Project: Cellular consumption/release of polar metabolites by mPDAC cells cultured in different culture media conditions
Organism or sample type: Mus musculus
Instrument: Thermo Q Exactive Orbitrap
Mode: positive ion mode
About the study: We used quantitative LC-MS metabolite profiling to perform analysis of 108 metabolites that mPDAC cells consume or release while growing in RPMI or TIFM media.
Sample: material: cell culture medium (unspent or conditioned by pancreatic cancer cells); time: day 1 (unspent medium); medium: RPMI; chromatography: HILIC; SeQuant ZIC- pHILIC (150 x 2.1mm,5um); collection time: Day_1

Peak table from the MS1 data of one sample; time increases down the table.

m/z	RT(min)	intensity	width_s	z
184.730	3.53	1.3e5	6	-
360.179	3.53	1.3e5	10	-
148.134	3.53	1.3e5	6	-
221.041	3.53	1.2e5	7	-
437.019	3.53	1.2e5	6	-
109.809	3.53	1.2e5	6	-
168.775	3.53	1.2e5	7	-
94.785	3.53	1.2e5	5	-
144.157	3.53	1.2e5	6	-
246.243	3.53	1.2e5	24	-
314.181	3.53	1.1e5	11	-
225.124	3.53	1.1e5	10	-
570.458	3.53	1.1e5	12	-
140.071	3.53	1.1e5	7	-
97.533	3.53	1.1e5	6	-
136.104	3.53	1.1e5	7	-
115.618	3.53	1.0e5	7	-
197.555	3.53	1.0e5	7	-
191.165	3.53	9.5e4	22	-
630.618	3.53	9.1e4	21	-
316.116	3.53	9.1e4	7	-
188.445	3.53	8.9e4	7	-
187.108	3.53	8.7e4	10	-
128.709	3.53	7.9e4	12	-
340.349	3.53	7.6e4	45	-
246.156	3.55	3.3e5	7	-
215.100	3.55	3.2e5	6	-
173.102	3.55	3.1e5	6	-
159.568	3.55	3.1e5	7	-
246.134	3.55	3.0e5	11	-
79.029	3.55	2.9e5	259	-
85.066	3.55	2.8e5	6	-
228.269	3.55	2.7e5	14	-
80.050	3.55	2.2e5	7	-
305.304	3.55	2.0e5	23	-
89.071	3.55	1.8e5	10	-
196.092	3.55	1.6e5	7	-
159.113	3.55	1.6e5	11	-
184.133	3.55	1.3e5	12	-
250.888	3.55	1.3e5	7	-
213.124	3.55	1.2e5	8	-
122.097	3.55	1.1e5	10	-
119.329	3.55	1.1e5	8	-
320.607	3.55	1.0e5	6	-
350.412	3.55	1.0e5	8	-
322.911	3.55	1.0e5	12	-
74.232	3.55	1.0e5	7	-
506.435	3.55	9.8e4	10	-
133.073	3.55	9.6e4	10	-
384.584	3.55	9.3e4	10	-
262.125	3.55	8.0e4	31	-
144.066	3.57	2.6e5	19	-
92.089	3.57	2.4e5	11	-
174.117	3.57	2.2e5	7	-
176.113	3.57	1.9e5	6	-
424.098	3.57	1.1e5	10	-
234.134	3.57	8.0e4	12	-
158.093	3.59	2.3e5	181	-
302.148	3.59	1.3e5	30	-
263.097	3.59	1.1e5	6	-
208.128	3.59	1.1e5	8	-
195.067	3.61	1.9e5	8	-
526.432	3.61	9.9e4	11	-
191.091	3.61	9.0e4	7	-
200.084	3.61	8.7e4	7	-
376.343	3.61	5.2e4	27	-
315.113	3.63	2.0e5	12	-
166.087	3.63	1.2e5	8	-
105.954	3.63	1.1e5	14	-
130.967	3.63	8.5e4	11	-
154.087	3.63	8.1e4	8	-
157.170	3.63	7.6e4	57	-
206.123	3.63	5.5e4	10	-
310.238	3.63	5.1e4	25	-
199.108	3.63	5.1e4	23	-
233.915	3.65	4.2e5	12	-
103.956	3.65	2.7e5	13	-
247.108	3.65	2.1e5	11	-
237.912	3.65	1.2e5	12	-
209.122	3.65	9.3e4	11	-
235.914	3.67	4.0e5	11	-
134.082	3.67	1.7e5	14	-
232.155	3.67	9.8e4	12	-
174.105	3.67	8.9e4	10	-
638.268	3.67	6.2e4	16	-
399.028	3.69	6.6e4	16	-
89.079	3.69	5.5e4	22	-
344.228	3.69	4.7e4	25	-
276.145	3.71	1.6e5	24	-
144.989	3.71	6.2e4	8	-
260.128	3.71	5.2e4	15	-
197.104	3.71	5.0e4	8	-
262.166	3.71	4.8e4	6	-
496.422	3.71	4.6e4	24	-
238.156	3.71	4.5e4	22	-
220.064	3.73	1.9e5	12	-
634.453	3.73	7.4e4	41	-
168.077	3.73	4.8e4	23	-
170.118	3.75	1.5e5	15	-
253.129	3.77	7.3e4	15	-
148.043	3.79	2.8e5	12	-
188.129	3.79	2.2e5	15	1
146.102	3.79	1.6e5	11	-
270.155	3.79	1.6e5	11	-
151.053	3.79	8.5e4	12	-
353.267	3.79	6.5e4	30	-
147.077	3.83	1.7e5	28	-
342.172	3.83	6.2e4	12	-
132.075	3.83	5.6e4	10	-
155.091	3.83	4.5e4	10	-
252.110	3.85	1.3e5	16	-
104.067	3.85	4.6e4	25	-
133.107	3.90	8.9e4	13	-
208.109	3.90	4.4e4	22	-
207.107	3.92	1.2e5	17	-
82.048	3.92	6.3e4	69	-
282.192	3.94	1.9e5	22	-
226.076	3.94	4.8e4	5	-
187.112	3.96	8.7e4	10	-
159.086	3.96	7.8e4	11	-
129.139	3.96	4.9e4	48	-
144.102	3.96	4.6e4	22	-
201.113	3.96	4.2e4	22	-
170.057	4.00	1.2e5	14	-
224.092	4.00	5.8e4	12	-
200.129	4.00	5.2e4	22	-
147.086	4.00	4.9e4	14	-
244.168	4.02	1.3e5	13	-
180.124	4.02	1.2e5	18	-
234.918	4.02	5.7e4	12	-
135.115	4.02	5.4e4	16	-
234.186	4.02	5.3e4	11	-
170.101	4.04	2.3e5	11	-
281.114	4.04	1.6e5	13	-
170.054	4.04	1.0e5	13	-
173.089	4.04	5.8e4	12	-
162.562	4.04	4.6e4	13	-
638.338	4.04	4.3e4	7	-
171.079	4.06	4.4e5	13	-
170.105	4.06	2.6e5	8	-
247.075	4.06	1.1e5	16	-
248.059	4.06	8.7e4	11	-
228.233	4.06	6.1e4	25	-
384.583	4.06	5.9e4	10	-
192.272	4.06	5.0e4	17	-
264.963	4.06	4.3e4	17	-
160.097	4.08	3.1e5	16	-
138.055	4.08	1.3e5	17	-
245.068	4.08	1.1e5	14	-
168.150	4.08	8.1e4	40	-
523.458	4.08	7.4e4	17	-
381.298	4.08	7.3e4	43	-
153.068	4.08	6.9e4	5	-
132.066	4.08	6.9e4	23	-
159.622	4.08	6.5e4	8	-
271.361	4.08	5.9e4	8	-
144.157	4.08	5.7e4	17	-
216.328	4.08	5.6e4	16	-
287.220	4.08	5.5e4	14	-
281.170	4.08	5.2e4	23	-
256.176	4.08	5.1e4	11	-
74.231	4.08	5.0e4	8	-
142.134	4.08	5.0e4	13	-
332.150	4.08	5.0e4	56	-
186.076	4.08	4.9e4	7	-
97.533	4.08	4.7e4	12	-
168.775	4.08	4.6e4	17	-
188.445	4.08	4.6e4	12	-
92.482	4.08	4.4e4	19	-
136.043	4.10	2.9e5	94	-
290.116	4.10	2.7e5	16	-
347.141	4.10	2.4e5	10	-
124.076	4.10	1.8e5	12	-
159.563	4.10	1.5e5	10	-
352.033	4.10	1.4e5	13	-
424.137	4.10	1.2e5	7	-
638.268	4.10	1.1e5	20	-
111.056	4.10	7.3e4	91	-
167.101	4.10	7.1e4	16	-
424.007	4.10	6.6e4	19	-
149.024	4.10	6.4e4	50	-
138.067	4.10	6.1e4	14	-
104.427	4.10	5.6e4	10	-
284.198	4.10	5.5e4	41	-
188.502	4.10	5.4e4	10	-
138.049	4.10	5.4e4	12	-
364.343	4.10	5.3e4	17	-
184.731	4.10	5.1e4	18	-
109.809	4.10	4.9e4	11	-
107.608	4.10	4.9e4	7	-
128.709	4.10	4.7e4	13	-
395.816	4.10	4.6e4	10	-
115.618	4.10	4.6e4	6	-
125.920	4.10	4.5e4	7	-
165.626	4.10	4.3e4	10	-
94.785	4.10	4.3e4	14	-
273.059	4.12	3.5e5	12	-
195.082	4.12	2.8e5	14	-
193.098	4.12	1.7e5	14	-
194.103	4.12	1.1e5	14	-
